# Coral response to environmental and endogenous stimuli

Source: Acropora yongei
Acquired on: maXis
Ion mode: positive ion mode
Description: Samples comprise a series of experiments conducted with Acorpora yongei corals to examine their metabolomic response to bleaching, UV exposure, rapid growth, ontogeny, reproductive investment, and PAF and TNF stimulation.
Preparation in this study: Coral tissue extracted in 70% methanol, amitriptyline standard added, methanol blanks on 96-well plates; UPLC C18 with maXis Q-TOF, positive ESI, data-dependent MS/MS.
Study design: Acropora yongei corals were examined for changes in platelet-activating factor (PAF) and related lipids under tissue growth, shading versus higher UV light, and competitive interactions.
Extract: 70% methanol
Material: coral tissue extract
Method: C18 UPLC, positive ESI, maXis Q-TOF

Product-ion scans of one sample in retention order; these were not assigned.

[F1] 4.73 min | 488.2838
483.756 70
470.286 100
452.280 44
413.375 44
413.260 56
402.945 59
393.213 58
375.281 42
358.163 45
326.196 42
305.139 45
267.061 46
255.056 46
228.154 44
210.142 59
195.108 45
189.095 50
183.068 51
179.915 54
179.054 57
177.105 46
109.097 46

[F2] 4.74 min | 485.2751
483.264 100
422.905 68
413.289 66
412.270 59
410.850 83
404.797 62
370.880 62
368.179 70
345.857 64
325.161 63
322.093 68
300.092 60
256.067 60
251.120 59
237.112 66
213.171 64
201.167 86
183.092 78
157.044 63
145.104 66
123.087 69
101.059 66

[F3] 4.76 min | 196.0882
192.984 16
185.012 13
183.025 15
174.975 100
171.014 18
157.963 12
156.963 31
151.042 18
149.943 17
144.982 13
138.949 28
135.055 19
134.935 17
126.976 11
124.970 14
124.111 15
113.939 10
111.047 14
110.095 17
97.995 18

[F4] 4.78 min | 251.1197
248.943 18
235.157 14
234.936 15
229.048 16
224.120 14
193.073 19
186.934 16
180.950 19
177.088 15
150.063 21
149.059 100
145.066 17
135.037 18
133.101 20
127.963 19
126.003 16
122.029 18
121.031 93
117.068 22
114.974 23
97.991 18
95.086 14

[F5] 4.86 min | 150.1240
148.107 3
136.840 4
136.152 3
136.109 16
135.155 3
135.104 100
134.097 54
133.117 6
132.077 4
124.073 4
122.091 4
121.086 7
120.996 4
120.082 14
119.082 3
115.055 5
109.097 5
107.080 4
107.073 4
106.066 9
94.062 4
93.069 4

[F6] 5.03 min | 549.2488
547.252 100
534.373 41
510.552 40
439.162 39
428.259 62
401.445 41
387.904 44
384.139 44
379.166 45
357.121 47
327.196 46
311.110 48
283.122 46
273.935 46
273.083 56
239.043 44
225.074 41
221.056 51
201.035 44
193.087 46
184.077 41
135.083 45

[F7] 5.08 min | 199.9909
192.998 21
175.970 20
174.971 36
169.073 29
158.970 100
157.958 14
156.963 27
150.976 22
150.954 17
147.120 18
143.946 17
140.958 79
139.963 18
138.952 31
128.996 16
124.955 17
119.021 16
116.935 30
115.981 30
115.945 18
101.951 47
96.952 19

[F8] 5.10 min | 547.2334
487.199 46
435.156 44
427.934 54
419.862 49
396.151 50
388.210 47
386.845 50
385.202 46
378.910 48
358.122 100
340.122 44
313.175 53
297.155 44
282.135 44
225.128 51
193.117 52
189.018 49
171.066 55
149.097 47
145.092 44
139.009 60
98.911 47

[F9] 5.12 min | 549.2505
547.257 100
534.346 39
534.332 38
435.314 32
409.834 39
388.892 44
385.189 41
381.102 39
370.210 35
359.121 35
329.186 35
286.076 35
277.153 44
253.067 37
235.163 39
219.137 36
213.084 32
184.079 36
171.110 33
169.091 39
132.100 34
97.952 37

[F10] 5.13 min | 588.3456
529.283 17
486.202 21
469.079 23
466.957 17
441.882 17
435.983 20
428.111 18
422.856 19
410.241 17
401.210 24
333.170 27
331.269 17
217.117 18
201.116 20
195.133 17
185.082 27
184.075 100
183.945 19
145.083 16
139.077 17
105.109 22
104.107 55

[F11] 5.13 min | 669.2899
667.295 83
602.755 74
579.373 80
575.456 73
521.284 82
488.284 92
467.185 74
443.805 85
431.234 79
421.184 97
383.168 70
347.224 71
343.135 88
339.110 91
338.176 71
329.121 100
328.147 86
224.099 80
189.131 83
175.119 91
153.025 73
121.064 92

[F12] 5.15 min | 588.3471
571.345 22
570.350 19
551.305 10
511.312 10
418.302 11
406.299 14
405.298 30
392.857 10
346.227 13
307.103 10
280.119 13
255.123 11
238.148 15
184.104 13
184.074 100
165.131 10
157.084 10
135.083 11
123.040 11
106.053 13
104.107 33
95.088 14

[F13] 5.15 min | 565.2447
491.306 7
447.161 7
441.177 32
439.156 100
431.246 7
427.144 8
403.208 8
351.147 8
342.203 7
331.103 13
321.162 8
283.088 7
278.109 10
277.107 9
255.110 7
252.102 8
235.172 9
233.107 9
185.042 7
184.078 8
161.100 7
111.081 7

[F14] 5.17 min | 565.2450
550.274 15
481.204 14
441.268 13
441.178 43
440.164 29
439.160 100
409.140 13
406.903 13
379.174 13
359.125 14
352.892 16
327.175 14
323.019 17
267.134 14
249.094 14
223.096 17
221.115 13
193.084 18
185.045 30
179.065 17
156.043 15
124.047 13

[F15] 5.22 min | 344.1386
303.130 22
302.053 23
294.060 32
293.056 67
279.050 34
263.126 36
262.110 43
237.066 49
228.060 62
201.003 21
191.040 22
182.088 23
176.084 20
158.997 26
156.035 100
152.017 22
149.015 25
147.053 22
147.030 74
138.030 22
118.026 20
93.070 33

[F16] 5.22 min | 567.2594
549.271 19
492.806 15
442.188 40
441.169 100
439.154 24
429.161 26
413.170 20
411.156 19
371.160 17
358.123 26
338.168 15
268.217 18
259.072 17
212.158 20
195.879 17
193.122 16
187.113 18
185.039 23
169.048 16
151.113 16
104.112 18
97.030 15

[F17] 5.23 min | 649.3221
562.539 19
365.013 19
325.241 40
308.222 17
251.206 22
234.195 45
233.192 100
216.184 21
215.180 66
205.200 23
189.165 30
174.133 23
167.115 27
163.120 19
159.118 22
149.133 36
147.117 38
145.103 33
145.054 26
135.120 26
131.085 31
121.101 22

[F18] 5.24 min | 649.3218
647.324 23
455.150 23
363.149 22
317.070 22
307.226 33
234.196 34
233.192 100
231.173 32
215.179 54
191.178 50
163.059 23
161.098 22
159.117 22
151.086 23
149.134 24
149.098 23
146.993 22
135.115 65
133.105 21
129.055 22
123.115 22
109.105 23

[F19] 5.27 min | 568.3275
531.349 18
506.333 22
486.825 17
442.246 100
442.173 21
344.829 18
332.106 30
331.104 38
330.295 17
303.865 19
297.896 17
293.168 17
281.109 19
267.208 18
258.081 20
245.202 17
203.105 17
181.081 17
172.090 20
155.013 22
132.105 21
104.112 21

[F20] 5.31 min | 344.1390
311.072 79
307.227 36
307.161 33
293.057 52
291.155 25
290.146 24
263.124 100
261.033 37
237.062 34
228.060 22
219.058 42
217.047 34
200.057 23
182.037 25
172.020 22
170.037 29
158.999 42
156.039 88
155.031 42
135.120 29
131.002 31
117.040 21

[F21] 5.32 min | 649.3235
647.321 17
534.194 14
461.281 15
325.239 54
307.226 23
234.194 23
233.193 100
215.181 63
206.207 15
199.109 15
165.134 15
163.113 18
163.063 43
159.120 25
149.135 30
147.116 35
145.052 25
137.134 16
135.118 52
133.101 18
123.118 26
119.086 21

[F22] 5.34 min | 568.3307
443.730 9
443.247 38
442.245 100
413.250 15
396.310 9
383.149 9
361.214 9
343.132 10
311.075 10
288.918 9
269.128 9
267.078 9
181.081 10
180.105 9
179.076 10
173.097 9
132.102 24
123.121 10
122.084 9
111.081 9
104.108 16
100.085 9

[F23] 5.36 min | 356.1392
321.046 21
314.157 19
313.152 31
311.070 22
293.057 56
275.124 100
275.046 17
233.031 19
228.059 51
219.052 19
219.018 34
210.053 19
194.096 61
191.036 32
182.999 19
170.998 18
158.996 24
156.036 70
147.031 31
131.003 33
124.992 20
98.976 16

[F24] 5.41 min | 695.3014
638.980 100
607.292 68
599.315 70
551.421 77
547.233 87
533.271 68
501.775 65
478.243 83
446.462 85
409.161 80
387.198 61
371.838 61
366.188 71
324.239 78
271.090 70
249.106 75
237.117 90
235.141 61
217.085 87
211.144 94
135.009 67
107.965 59

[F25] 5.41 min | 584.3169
568.331 12
567.324 23
566.324 16
521.318 11
430.460 13
425.306 13
409.253 12
403.193 11
365.138 12
349.132 12
344.936 11
342.151 12
336.198 13
258.113 12
245.145 14
195.097 12
184.075 100
166.061 11
145.107 16
127.115 13
124.999 13
104.107 51

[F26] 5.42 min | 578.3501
576.356 40
575.304 33
561.370 39
561.354 26
560.357 39
450.208 23
447.105 22
422.078 22
407.247 21
393.209 23
359.116 23
358.283 23
353.186 22
336.213 22
291.120 21
211.092 28
210.090 25
184.070 39
181.121 28
165.088 23
132.103 44
104.108 100

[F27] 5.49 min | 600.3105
538.271 13
514.290 13
475.223 14
474.231 30
373.137 15
373.087 13
369.211 13
351.159 15
293.097 15
280.916 16
256.101 14
229.072 14
193.080 13
191.062 13
190.101 14
184.075 100
181.084 13
137.052 13
124.998 14
105.128 15
105.111 14
104.108 16

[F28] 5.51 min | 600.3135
567.343 18
533.250 17
498.073 17
447.910 21
421.282 18
417.110 20
404.241 15
385.255 16
373.195 20
331.969 16
312.121 16
299.117 17
277.222 17
239.086 16
219.139 17
184.075 100
179.065 17
166.066 33
140.956 16
125.004 26
121.101 15
104.109 16

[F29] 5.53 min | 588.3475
504.268 6
503.280 21
485.269 14
418.289 7
405.302 22
387.289 9
384.115 6
369.284 6
332.266 7
331.264 11
293.066 8
291.192 9
289.219 5
271.215 5
260.064 6
237.065 7
186.010 6
185.075 9
184.075 100
155.016 5
133.104 6
104.105 12

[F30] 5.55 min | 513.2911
511.281 31
361.194 30
332.135 27
259.206 89
241.196 100
187.151 34
184.075 56
177.125 29
175.148 66
171.116 42
163.148 31
161.132 45
160.117 31
159.116 49
149.134 52
147.118 31
135.115 53
135.084 35
133.101 31
131.084 45
121.100 29
107.087 31

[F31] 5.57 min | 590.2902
572.300 12
504.281 21
503.277 88
485.268 30
468.260 18
423.310 11
418.300 23
406.304 28
405.302 100
388.293 10
387.293 14
349.270 13
332.267 15
331.264 72
260.056 13
242.044 9
184.074 71
179.144 12
175.149 15
173.022 22
106.050 15
104.108 16

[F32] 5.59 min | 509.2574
507.306 67
507.251 94
449.272 79
394.845 82
379.151 67
376.852 68
309.913 69
282.138 64
273.175 81
263.160 77
253.130 65
244.081 75
241.207 73
238.016 75
205.127 65
197.125 89
179.041 74
167.073 68
157.082 82
149.097 100
107.969 75
107.086 64

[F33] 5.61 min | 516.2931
413.173 11
386.181 9
381.841 9
351.185 12
332.266 10
332.005 10
311.046 10
295.038 12
275.231 10
256.205 10
247.203 11
241.161 11
232.118 11
211.043 11
186.078 21
184.074 100
183.101 10
177.089 11
161.098 12
148.119 11
125.002 17
104.108 31

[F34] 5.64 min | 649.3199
569.404 47
559.211 46
484.772 60
434.849 50
414.115 46
409.226 44
409.197 46
398.134 44
386.111 51
379.197 55
352.245 44
348.096 48
324.139 46
320.249 50
313.046 56
309.136 46
277.149 48
269.235 54
173.133 62
161.130 46
133.104 50
123.047 100

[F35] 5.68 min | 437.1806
435.262 60
426.469 49
419.279 50
375.227 62
374.272 60
371.145 55
366.204 62
351.203 51
341.187 61
337.148 56
321.008 48
312.990 51
307.110 53
303.118 100
223.200 54
217.114 49
198.046 50
195.094 48
193.017 58
144.092 67
140.031 46
135.039 52

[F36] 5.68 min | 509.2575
417.268 45
347.246 46
304.229 51
299.854 45
275.053 77
257.116 48
240.019 51
229.195 100
223.093 47
217.050 45
215.183 48
205.095 51
161.132 49
159.083 51
150.065 56
140.048 45
135.120 45
135.085 50
132.102 48
130.076 60
104.108 91
91.054 49

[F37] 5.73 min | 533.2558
516.202 85
515.262 55
475.216 50
373.907 55
371.218 100
358.167 66
342.881 54
323.098 53
297.069 58
286.245 64
275.123 93
235.038 63
207.101 66
206.074 67
203.057 51
197.073 66
194.100 68
185.039 57
164.085 59
121.103 59
110.104 50
109.103 64

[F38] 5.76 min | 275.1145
233.027 18
229.026 12
227.026 24
217.038 15
194.098 12
177.009 20
173.016 25
157.075 20
156.036 31
149.014 19
147.115 15
147.031 28
134.998 13
131.002 100
124.994 13
119.086 18
117.023 13
110.028 12
105.070 25
100.991 14
98.975 15
97.032 12

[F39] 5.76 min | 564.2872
506.242 23
505.234 43
393.288 8
381.241 32
359.261 37
338.117 10
335.178 8
329.114 13
297.172 9
294.089 13
279.164 8
275.135 9
217.170 9
201.161 15
175.153 8
173.099 8
159.113 8
155.023 8
146.981 100
131.085 8
119.086 8
117.070 8

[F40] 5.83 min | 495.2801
493.359 35
333.246 44
301.217 32
241.200 42
184.076 34
173.139 42
171.121 56
161.132 100
159.118 33
150.065 30
145.049 40
137.096 32
133.100 28
129.055 46
127.038 31
121.102 52
119.087 48
117.074 32
109.105 28
107.084 54
101.027 27
97.029 56

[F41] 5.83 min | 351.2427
197.136 32
192.145 23
187.149 31
176.151 35
176.124 23
171.118 31
161.135 39
157.102 49
147.115 71
135.117 38
133.103 97
132.093 34
129.069 32
129.048 23
121.100 54
120.087 22
119.085 57
117.070 47
107.089 41
105.068 100
95.084 22
91.053 43

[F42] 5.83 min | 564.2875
522.196 3
507.233 5
506.238 38
505.304 4
505.233 100
475.302 3
463.265 3
461.205 4
382.241 3
381.250 4
359.270 5
256.909 3
194.067 3
176.996 4
146.982 16
133.104 3
129.057 3
119.085 3
105.113 6
105.067 3
104.107 30
104.082 3

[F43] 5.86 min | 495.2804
493.258 18
478.313 18
475.324 24
457.825 17
434.306 22
419.259 18
379.190 18
374.873 19
317.230 18
258.132 21
241.197 18
216.983 32
185.074 19
184.076 100
173.139 23
172.119 20
167.068 23
137.056 17
121.100 19
119.091 17
104.107 88
95.047 17

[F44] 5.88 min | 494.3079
476.322 12
357.203 5
312.262 5
305.212 5
263.163 5
239.073 5
189.169 5
185.079 11
184.075 100
178.091 6
161.132 8
159.060 5
149.135 5
147.118 5
145.054 5
135.116 5
127.039 7
125.001 9
105.067 10
104.107 25
91.054 5
86.098 6

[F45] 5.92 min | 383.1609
383.163 30
381.226 19
381.194 16
340.066 15
321.050 17
304.143 14
303.156 17
302.149 100
293.052 28
286.881 15
228.059 38
221.120 32
219.050 21
215.124 16
192.056 15
186.092 14
177.163 14
173.015 21
167.026 25
158.995 21
145.104 14
131.004 18

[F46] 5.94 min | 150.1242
150.128 21
148.111 5
138.948 3
137.110 4
136.109 21
135.105 100
135.056 2
134.097 53
133.094 3
132.085 4
121.082 3
120.082 27
117.072 3
116.937 3
107.074 8
106.065 6
104.055 3
95.076 3
94.062 3
93.068 3
93.050 3
68.056 4

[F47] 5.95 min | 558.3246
537.361 22
513.725 19
500.267 35
499.263 100
489.287 31
457.223 18
456.251 30
455.234 19
414.455 23
411.236 18
372.046 17
361.171 18
344.862 18
343.127 17
337.184 18
322.154 17
275.112 18
263.041 17
249.112 18
222.944 19
197.078 20
184.072 70

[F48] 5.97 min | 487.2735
426.259 37
426.037 34
375.948 34
372.837 33
349.195 36
335.228 42
334.125 34
313.004 33
305.146 39
279.044 35
278.141 41
276.130 36
272.093 36
265.221 34
264.126 34
233.058 34
217.195 100
203.053 35
182.993 37
173.023 36
147.038 40
139.074 39

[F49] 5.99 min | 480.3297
465.280 13
464.302 15
431.220 13
363.008 15
343.138 20
329.904 14
309.240 33
228.274 16
218.080 12
217.193 15
199.083 15
187.089 15
185.069 13
184.076 100
184.020 13
181.084 13
169.054 12
159.116 16
127.008 13
121.061 13
105.112 14
104.107 79

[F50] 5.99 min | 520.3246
397.161 9
359.263 8
347.179 8
327.260 9
325.122 7
322.189 8
315.972 12
307.145 8
266.152 7
259.063 8
258.116 8
254.011 8
249.103 9
245.220 7
211.017 9
194.952 7
186.081 10
185.077 14
184.074 100
150.969 8
136.054 9
124.997 11

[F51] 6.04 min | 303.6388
285.245 29
240.103 100
212.237 63
211.949 27
195.169 30
191.043 53
185.074 26
184.073 40
183.071 29
173.137 28
162.949 34
158.043 31
149.034 26
137.005 28
135.085 28
125.000 64
109.103 28
105.069 24
104.106 50
95.088 25
93.074 26
91.055 59

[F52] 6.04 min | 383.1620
381.268 46
329.244 40
311.074 41
309.103 42
302.154 100
294.062 54
235.169 41
227.148 45
221.118 95
219.019 40
203.060 41
182.041 43
153.003 41
134.021 52
133.104 56
131.006 41
127.118 44
127.041 50
121.104 45
107.967 46
98.977 41
95.086 44

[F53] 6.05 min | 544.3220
541.263 8
485.272 8
484.244 11
483.250 12
453.144 8
442.479 8
428.255 8
425.188 10
394.865 8
326.955 10
319.161 8
262.925 8
258.116 8
219.104 9
215.058 9
191.087 8
184.112 8
184.076 100
181.084 8
180.105 8
149.992 8
104.106 18

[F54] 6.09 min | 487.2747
471.245 71
395.150 71
381.231 61
375.224 72
372.914 61
331.269 71
331.157 59
302.126 66
283.175 76
276.137 70
275.205 74
237.108 64
236.150 79
227.001 100
201.037 66
189.018 67
186.192 59
184.077 88
181.087 71
132.104 72
125.002 72
104.108 79

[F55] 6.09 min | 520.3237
460.242 18
440.336 18
433.348 18
421.225 15
385.197 17
337.278 19
301.984 15
299.107 18
235.090 18
211.145 15
201.167 14
187.154 15
185.077 21
184.074 100
181.020 15
173.134 26
143.088 15
119.086 15
105.101 16
104.108 38
96.088 15
95.049 21

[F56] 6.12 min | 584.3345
526.287 33
525.288 100
513.293 13
426.263 15
393.209 13
388.857 13
385.284 14
381.195 13
360.880 14
358.012 14
353.201 12
353.137 16
282.910 16
279.150 13
273.132 12
241.161 15
228.081 15
223.137 14
184.077 24
181.102 16
160.121 13
131.091 14

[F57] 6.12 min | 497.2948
478.350 18
383.179 18
358.136 14
356.027 14
335.298 14
292.902 15
260.931 13
258.237 14
253.143 14
251.180 14
237.080 15
236.192 16
236.151 54
219.136 12
185.074 15
184.075 100
181.049 12
163.147 13
147.123 14
125.002 13
113.097 14
105.069 16

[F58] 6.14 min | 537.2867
534.349 52
496.342 56
305.167 68
285.216 56
261.117 58
246.968 58
234.906 54
208.113 66
191.147 56
184.079 56
175.141 56
175.108 50
173.132 72
145.102 51
144.087 54
143.086 97
137.054 54
132.102 92
109.099 54
107.085 56
104.111 100
95.091 55

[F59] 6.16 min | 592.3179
534.271 28
533.268 62
531.250 66
507.265 18
487.238 20
409.273 37
405.296 24
387.293 58
383.207 25
339.172 18
331.266 18
305.675 18
305.136 16
289.229 17
249.175 19
208.000 33
185.045 17
179.148 19
159.000 18
146.982 100
119.084 18
104.107 26

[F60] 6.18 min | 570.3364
568.339 7
553.263 5
490.885 5
413.196 5
411.091 5
407.283 6
388.290 9
387.290 5
385.268 5
277.126 5
208.001 5
186.082 6
185.071 9
184.074 100
146.980 5
136.121 5
132.093 5
125.001 18
111.055 7
107.084 5
104.108 11
93.070 10

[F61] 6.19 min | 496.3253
457.198 9
438.191 14
411.280 10
349.162 10
342.121 11
307.067 11
295.151 10
293.890 11
280.975 9
276.821 9
253.079 12
239.060 9
235.127 11
229.134 11
185.977 10
185.077 27
184.075 100
172.058 14
153.049 9
149.014 11
123.122 10
104.106 13

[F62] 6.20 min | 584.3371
563.370 5
562.367 5
546.581 5
545.355 5
528.270 5
526.286 50
525.394 5
525.283 100
483.276 8
482.263 8
481.256 16
479.227 5
450.896 7
425.270 11
367.196 9
315.657 6
300.671 5
263.202 5
209.159 5
193.103 6
123.044 5
104.106 7

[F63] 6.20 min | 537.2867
535.305 79
521.408 86
447.342 94
437.500 83
435.309 73
428.835 73
398.836 97
371.224 73
369.209 79
363.220 81
349.154 74
347.031 71
337.206 79
336.224 81
285.225 99
263.079 86
239.122 87
238.169 100
234.144 99
186.102 71
180.113 80
104.112 79
